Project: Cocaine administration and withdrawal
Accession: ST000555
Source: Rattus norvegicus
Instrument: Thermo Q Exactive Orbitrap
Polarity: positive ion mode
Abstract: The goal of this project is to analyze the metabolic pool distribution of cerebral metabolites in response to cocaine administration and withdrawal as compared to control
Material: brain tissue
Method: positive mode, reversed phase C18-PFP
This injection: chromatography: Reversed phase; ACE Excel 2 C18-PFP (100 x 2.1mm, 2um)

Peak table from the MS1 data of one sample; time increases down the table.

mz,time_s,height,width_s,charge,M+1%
885.2,351,4.1e4,4,-,-
492.6,351,4.0e4,4,-,-
506.3,351,3.3e4,3,-,-
449.6,351,3.3e4,9,-,-
193.1,351,3.1e4,15,-,-
491.5,351,3.0e4,6,-,-
454.7,351,2.9e4,4,-,-
368.3,351,2.6e4,3,-,-
393.4,351,9.2e4,3,1,34
407.5,351,4.6e4,4,-,-
283.2,351,4.1e4,5,-,-
723.6,351,2.7e4,3,1,66
742.3,352,3.7e4,5,-,-
734.5,352,2.9e4,3,-,-
478.9,352,2.7e4,6,-,-
822.4,352,5.0e4,9,-,-
924.5,352,4.5e4,8,1,31
160.3,352,4.5e4,5,-,-
973.0,352,3.2e4,4,-,-
750.8,352,3.0e4,4,-,-
733.6,352,2.9e4,5,-,-
430.0,352,2.8e4,3,-,-
387.3,352,5.9e4,4,-,-
192.3,353,4.1e4,22,-,-
849.4,353,3.4e4,8,-,-
196.1,353,3.2e4,24,-,-
288.3,353,2.9e4,9,-,-
743.9,355,3.2e4,4,-,-
882.9,356,4.9e4,4,1,35
422.0,356,4.0e4,5,-,-
802.2,356,9.7e4,3,-,-
413.3,356,9.6e4,4,-,-
264.9,356,8.3e4,3,1,29
440.2,356,6.4e4,5,-,-
681.0,356,6.0e4,4,-,-
882.3,356,5.2e4,4,-,-
795.3,356,4.0e4,4,-,-
413.9,356,3.9e4,2,-,-
887.8,356,3.7e4,2,-,-
579.2,356,3.6e4,4,-,-
